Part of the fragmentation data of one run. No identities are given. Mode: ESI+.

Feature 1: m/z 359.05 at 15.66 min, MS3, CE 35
246.1090 100
245.0082 48
341.1137 41
330.4856 25
299.2112 11
331.1548 9
314.1028 8
242.9548 6
313.1955 5
298.0555 5
93.4464 4

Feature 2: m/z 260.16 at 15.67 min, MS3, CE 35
242.9998 100
147.0652 35
129.9589 24
226.1603 23
224.8896 14
85.9728 9
170.9774 5
213.5750 4

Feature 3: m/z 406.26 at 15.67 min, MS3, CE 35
278.1383 100
260.1116 98
261.1813 85
239.2725 21
389.3044 19
240.2104 16
257.1886 12
371.3058 9
388.2493 8
242.9009 6

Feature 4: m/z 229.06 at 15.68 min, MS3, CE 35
201.1616 100

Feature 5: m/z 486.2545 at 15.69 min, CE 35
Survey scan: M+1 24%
373.3065 100
258.1358 87
259.1737 57
276.1893 36
241.1029 19
468.2833 19
339.2868 15
211.1588 8
469.2828 8
321.2256 6
226.1043 5

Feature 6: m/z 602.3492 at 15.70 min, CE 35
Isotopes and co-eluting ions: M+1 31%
585.3955 100
471.3079 97
454.3011 83
584.4266 75
244.1990 62
453.3073 58
375.2754 51
489.3852 49
324.8238 41
436.3302 40
343.2527 33
567.4264 31
357.1715 31
342.4193 28
426.2641 26
474.2460 24
435.3896 23
226.0096 22
566.5653 22
456.3098 20
443.4198 19
339.2975 18
297.2751 17
556.5093 16
484.1628 15
261.1813 12
457.2448 11
539.3396 11
411.2824 11
341.1848 10
358.2609 9
439.0298 8
309.1577 8
408.2182 8
340.1049 8
437.2346 8

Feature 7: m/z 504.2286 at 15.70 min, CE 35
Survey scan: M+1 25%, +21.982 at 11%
359.1720 100
260.1551 65
358.0767 63
261.2232 41
487.3007 39
245.0952 26
147.0195 15
486.2788 15
245.9583 15
488.2714 12
469.3401 11
470.2931 9
330.8880 6
243.1419 5
341.2094 4
314.2016 4

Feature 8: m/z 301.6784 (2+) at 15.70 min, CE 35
292.9282 100
471.3316 48
283.9444 14
278.6318 9
269.9601 6
375.2771 6

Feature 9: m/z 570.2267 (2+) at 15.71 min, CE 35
521.3550 100
521.9657 42
512.4052 19
561.2951 8
562.0060 6
495.9401 5
552.1444 4

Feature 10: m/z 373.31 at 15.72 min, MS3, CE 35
226.0782 100
356.3975 36
259.1443 19
276.3505 16
355.6572 12
165.2391 12
164.1534 9
258.0260 4

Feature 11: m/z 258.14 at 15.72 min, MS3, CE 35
240.1686 100
212.1551 87
129.0574 41
82.9420 16

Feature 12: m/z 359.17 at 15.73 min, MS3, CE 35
246.0388 100
244.8914 87
330.8956 43
341.3329 16
314.2169 11
299.0767 10
297.6851 10

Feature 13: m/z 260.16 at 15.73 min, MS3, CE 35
243.2086 100
147.0550 60
242.3639 30
130.1414 14
225.2604 10
131.0804 6

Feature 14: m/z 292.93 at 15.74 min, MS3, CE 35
284.0322 100
270.0906 78
275.0993 17
261.2956 17
278.6742 14

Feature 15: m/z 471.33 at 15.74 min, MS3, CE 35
453.2928 100
454.2712 73
436.3143 34
443.3187 13
435.2981 10
338.9565 7
327.1169 7
426.0479 6

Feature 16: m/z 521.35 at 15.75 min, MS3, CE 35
512.4681 100
403.2895 25
513.0758 16
433.2809 16
447.5125 16
389.9733 15
498.3694 11
446.8925 11
389.2209 10
268.7459 10
486.7664 7
494.6865 7
442.4470 7
139.4372 4

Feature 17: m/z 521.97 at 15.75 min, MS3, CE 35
512.5128 100
455.9276 36
403.4391 24
446.8000 21
389.4398 17
442.8308 10
447.4356 9
504.1069 8
356.3096 4

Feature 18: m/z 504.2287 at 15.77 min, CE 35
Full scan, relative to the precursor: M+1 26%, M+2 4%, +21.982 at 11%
358.0743 100
260.2177 69
486.2088 38
245.1059 35
146.9968 12
469.3017 7
468.2982 6
487.2219 5
330.0085 5

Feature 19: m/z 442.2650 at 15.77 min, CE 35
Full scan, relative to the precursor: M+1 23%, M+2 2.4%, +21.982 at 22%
230.0890 100

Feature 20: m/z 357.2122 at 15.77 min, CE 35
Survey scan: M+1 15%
244.0976 100
211.0408 42
146.9891 24
183.0699 12
340.2729 11
130.0202 9

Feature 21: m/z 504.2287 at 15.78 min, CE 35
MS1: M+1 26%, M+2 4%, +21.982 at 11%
358.1574 100
359.1500 99
261.2224 74
260.2131 69
487.3719 55
246.0284 35
469.5049 30
245.0371 27
146.9547 25
470.3177 14
330.4064 12
486.2317 11
488.4772 7
147.9749 6
468.7334 5
340.1436 5
467.0351 4

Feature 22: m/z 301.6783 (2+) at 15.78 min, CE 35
292.8915 100
471.3493 45
283.9931 12
278.6243 12
375.1623 6
269.9088 4

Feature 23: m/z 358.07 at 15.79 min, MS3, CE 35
245.0832 100
330.0379 20
298.1951 7
340.2065 7
313.0965 4

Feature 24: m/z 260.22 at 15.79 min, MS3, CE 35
243.1075 100
147.0243 94
242.1821 14
224.9961 14
226.0110 7
130.1324 7

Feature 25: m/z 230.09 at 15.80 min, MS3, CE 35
213.1028 100
132.9891 24
212.0245 13
115.9884 8
69.9333 6

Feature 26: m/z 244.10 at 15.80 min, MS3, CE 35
227.1698 100
146.9619 88
226.0545 11
130.1036 11
129.4079 5

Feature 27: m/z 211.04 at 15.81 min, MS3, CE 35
183.0832 100
125.8251 9
167.2276 4

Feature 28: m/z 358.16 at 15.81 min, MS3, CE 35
245.0696 100
329.8155 22
340.2195 9
298.0579 7
313.2750 6

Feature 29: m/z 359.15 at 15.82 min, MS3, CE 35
246.1094 100
245.0511 78
330.6440 17
314.2629 12
341.2581 11
299.0417 4

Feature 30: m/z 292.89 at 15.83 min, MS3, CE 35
284.0185 100
270.0258 83
261.2069 31
275.0370 30
278.5702 22
284.8387 6

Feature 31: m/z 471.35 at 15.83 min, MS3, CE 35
453.2664 100
454.2962 76
436.2755 37
435.3181 22
443.3816 17
408.3330 9
343.0612 9
425.2158 6
327.0620 6
339.2639 6
309.0744 5
426.1508 5

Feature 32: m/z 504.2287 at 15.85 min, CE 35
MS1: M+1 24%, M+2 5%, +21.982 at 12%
358.1824 100
260.2076 69
486.1164 38
245.0352 29
468.3037 13
147.0107 10
469.2084 7
243.1998 6
329.7348 6
340.1031 5

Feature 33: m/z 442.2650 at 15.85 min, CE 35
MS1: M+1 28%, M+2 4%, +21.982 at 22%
230.0833 100
213.1148 4

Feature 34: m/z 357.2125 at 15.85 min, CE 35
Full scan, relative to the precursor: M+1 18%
244.1036 100
210.9844 46
147.0223 20
340.2009 11
183.1033 10
130.0216 10

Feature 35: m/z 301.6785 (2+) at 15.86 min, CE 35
292.9394 100
471.4137 49
278.6544 11
284.0718 10
375.2518 5
269.9713 5

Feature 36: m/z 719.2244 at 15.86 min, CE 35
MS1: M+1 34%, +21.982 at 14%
621.4866 100
474.2488 48
701.2994 18
702.4292 14
586.3333 12
603.5806 12
237.8459 9
328.1899 9
346.3888 8
684.3945 7
245.2735 7
572.3724 7
276.2747 6
568.3810 6
683.6037 5
345.7650 5
662.3006 4

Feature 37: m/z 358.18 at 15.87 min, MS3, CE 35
245.0329 100
329.7892 16
340.2668 8
298.1777 8
313.0807 5

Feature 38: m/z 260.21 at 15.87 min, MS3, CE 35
243.2045 100
146.9396 71
242.3314 14
129.9821 8
225.1958 7

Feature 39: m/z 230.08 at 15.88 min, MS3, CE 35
213.0730 100
133.0166 26
212.0967 14
115.9375 8
69.9970 7

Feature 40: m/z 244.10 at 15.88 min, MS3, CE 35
147.0281 100
227.1323 83
226.0924 17
129.9646 15

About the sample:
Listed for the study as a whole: food metagenome, blank sample
Acquired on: LTQ-FT (Thermo Fisher Scientific)
This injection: organism: food metagenome; food: Cheeses (processed)
Project: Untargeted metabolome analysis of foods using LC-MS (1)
